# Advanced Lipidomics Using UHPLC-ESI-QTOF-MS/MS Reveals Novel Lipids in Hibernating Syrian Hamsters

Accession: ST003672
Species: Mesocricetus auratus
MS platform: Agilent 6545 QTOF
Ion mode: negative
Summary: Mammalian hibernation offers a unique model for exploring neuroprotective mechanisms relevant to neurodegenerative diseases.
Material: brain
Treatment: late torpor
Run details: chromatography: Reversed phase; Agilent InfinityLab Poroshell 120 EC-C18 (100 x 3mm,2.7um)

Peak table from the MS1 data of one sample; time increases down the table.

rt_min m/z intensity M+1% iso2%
1.79 453.321 1.1e3 47 -
1.81 787.388 1.6e3 49 20
1.81 676.344 1.1e3 54 -
1.82 383.290 1.6e3 - -
1.82 459.312 1.4e3 41 -
1.83 381.264 1.1e3 - -
1.84 690.360 1.6e3 52 -
1.84 531.330 1.2e3 32 -
1.84 415.306 1.1e3 - -
1.85 317.230 1.3e3 24 -
1.87 680.341 2.8e3 41 19
1.88 392.280 3.6e3 - -
1.88 450.262 2.6e3 27 -
1.88 326.270 2.2e3 - -
1.89 698.351 2.4e3 36 -
1.89 447.310 1.2e3 35 -
1.89 650.403 1.3e3 - -
1.90 417.287 2.7e3 21 -
1.90 666.361 1.3e3 - -
1.90 393.283 1.0e3 - -
1.91 362.237 3.5e3 24 -
1.91 251.201 1.4e3 19 -
1.92 251.238 1.4e3 - -
1.93 417.321 1.6e3 - -
1.93 620.356 1.5e3 50 -
1.94 720.371 1.1e3 53 -
1.95 552.327 2.2e3 34 -
1.95 701.351 1.1e3 65 -
1.96 566.309 6.3e3 29 7
1.96 574.276 2.0e3 35 -
1.96 102.965 1.6e3 - -
1.96 588.291 1.2e3 41 -
1.96 390.263 9.7e2 - -
1.97 636.386 1.8e3 - -
1.97 388.270 1.2e3 - -
1.97 285.243 1.1e3 - -
1.98 407.316 1.0e3 - -
1.98 634.371 3.0e3 31 -
1.98 447.311 1.5e3 - -
1.99 431.301 6.2e3 28 -
1.99 373.271 1.8e3 17 -
1.99 610.335 9.9e2 41 -
2.00 409.306 1.7e3 28 -
2.00 325.217 1.1e3 - -
2.01 571.288 3.0e3 28 -
2.01 369.264 1.4e3 - -
2.01 351.290 1.0e3 - -
2.01 415.306 9.7e2 - -
2.02 239.201 3.9e3 17 -
2.02 433.316 2.0e3 - -
2.02 411.275 1.5e3 - -
2.03 524.278 3.1e3 29 -
2.03 362.236 2.2e3 27 -
2.03 664.419 1.5e3 46 -
2.03 379.247 1.1e3 25 -
2.03 311.222 1.2e3 - -
2.03 367.248 1.1e3 - -
2.04 343.246 4.2e3 - -
2.05 496.268 1.3e3 - -
2.06 522.283 1.3e3 - -
2.06 345.242 1.2e3 - -
2.07 735.333 1.8e3 41 -
2.07 344.248 1.0e3 - -
2.08 352.285 4.4e3 30 -
2.08 301.217 2.4e3 32 -
2.08 342.251 1.0e3 - -
2.08 325.237 9.8e2 - -
2.08 650.403 2.7e3 46 13
2.09 449.326 6.5e3 31 -
2.09 500.278 3.8e3 30 -
2.10 592.325 4.2e3 34 -
2.10 578.309 4.0e3 29 -
2.10 312.253 3.0e3 - -
2.10 167.975 2.1e3 - -
2.10 382.295 1.2e3 - -
2.11 405.286 2.3e3 26 -
2.11 429.297 1.5e3 - -
2.12 367.284 3.3e3 - -
2.12 594.339 1.8e3 36 -
2.12 335.258 1.1e3 - -
2.12 412.272 9.8e2 - -
2.15 509.288 1.5e3 29 -
2.16 524.278 5.2e3 26 -
2.16 368.281 4.4e3 23 -
2.16 638.331 2.3e3 40 -
2.16 602.345 1.7e3 35 -
2.17 506.288 7.6e3 29 6
2.17 340.285 5.2e3 25 -
2.17 668.279 2.0e3 34 -
2.17 411.275 1.4e3 - -
2.18 646.296 3.8e3 31 -
2.18 622.335 2.3e3 28 -
2.18 299.257 1.8e3 33 -
2.18 293.211 1.4e3 - -
2.18 597.303 2.0e3 32 -
2.18 299.202 1.3e3 - -
2.19 664.419 4.0e3 33 -
2.20 337.237 1.7e3 - -
2.20 283.228 1.5e3 - -
2.20 447.309 1.3e3 25 -
2.21 388.252 3.9e3 27 -
2.21 277.217 3.5e3 19 -
2.21 402.232 1.1e3 - -
2.21 326.273 1.1e3 - -
2.23 168.972 7.0e3 - -
2.23 522.283 5.5e3 25 -
2.23 536.299 3.6e3 37 -
2.23 636.351 2.1e3 35 -
2.23 500.277 6.4e3 28 9
2.24 340.250 1.2e3 - -
2.25 285.243 7.2e3 - -
2.25 550.314 2.7e3 36 -
2.25 265.216 1.3e3 - -
2.25 582.281 1.1e3 36 -
2.26 352.249 1.4e3 - -
2.26 265.217 1.0e3 - -
2.27 620.356 1.2e3 31 -
2.28 338.269 6.1e3 26 -
2.28 286.246 1.3e3 - -
2.28 724.403 1.1e3 38 -
2.28 410.291 9.9e2 - -
2.29 340.285 2.5e3 - -
2.31 399.270 2.7e3 26 -
2.31 534.283 1.0e3 - -
2.32 509.288 3.5e3 37 11
2.32 431.303 2.8e3 39 -
2.33 506.288 2.7e3 34 13
2.33 354.265 2.3e3 - -
2.33 135.030 1.9e3 - -
2.33 666.361 1.7e3 43 29
2.33 353.305 1.3e3 30 -
2.33 608.320 1.2e3 46 -
2.33 435.250 1.1e3 - -
2.33 660.351 1.0e3 66 -
2.33 343.248 3.9e3 23 -
2.33 412.306 2.2e3 31 -
2.34 534.319 2.8e3 34 -
2.34 323.258 1.9e3 24 -
2.34 622.336 1.0e3 54 -
2.35 325.274 2.9e3 - -
2.36 415.273 1.1e3 - -
2.36 735.373 1.0e3 60 -
2.37 381.264 1.2e3 - -
2.38 366.301 6.2e3 31 6
2.38 423.251 4.9e3 34 9
2.38 520.304 4.4e3 28 -
2.38 335.220 2.2e3 - -
2.38 562.314 1.9e3 43 -
2.38 674.366 1.4e3 37 -
2.38 389.291 1.1e3 - -
2.38 151.026 1.1e3 - -
2.38 311.258 2.0e3 - -
2.38 636.349 1.8e3 44 -
2.39 366.264 2.5e3 - -
2.39 226.163 1.2e3 - -
2.39 284.245 1.0e3 - -
2.39 425.215 1.0e3 - -
2.40 576.329 2.9e3 43 -
2.40 409.235 2.8e3 31 -
2.40 352.286 2.2e3 - -
2.40 491.238 1.5e3 - -
2.40 449.267 9.6e2 - -
2.41 517.338 1.7e3 28 -
2.41 497.311 1.4e3 34 -
2.42 710.423 1.3e3 39 -
2.42 351.290 1.1e3 - -
2.43 634.336 2.6e3 47 -
2.43 409.301 1.0e3 - -
2.43 523.327 1.4e3 - -
2.44 443.301 1.6e3 23 -
2.44 578.345 1.5e3 48 -
2.45 736.369 1.1e3 - -
2.46 648.351 1.9e3 - -
2.46 411.290 1.2e3 - -
2.46 548.299 9.7e2 - -
2.47 499.328 1.2e3 - -
2.48 380.280 4.5e3 22 -
2.48 101.967 2.0e3 - -
2.50 356.280 4.1e3 23 -
2.50 419.315 1.2e3 - -
2.50 534.319 1.2e3 44 -
2.50 534.281 1.1e3 39 -
2.51 394.295 5.6e3 - -
2.51 473.283 2.3e3 32 -
2.51 323.259 1.7e3 23 -
2.51 962.487 1.5e3 - -
2.51 296.259 1.1e3 - -
2.52 369.264 1.6e3 33 -
2.53 670.391 1.7e3 43 -
2.53 638.364 1.6e3 50 -
2.53 771.396 9.7e2 46 -
2.53 449.266 3.8e3 29 -
2.53 429.286 2.8e3 37 -
2.53 373.270 1.6e3 35 -
2.53 652.345 1.2e3 44 -
2.53 734.386 1.1e3 37 -
2.54 654.361 3.8e3 38 20
2.54 769.378 2.2e3 43 -
2.54 684.408 1.6e3 41 -
2.54 383.290 1.1e3 - -
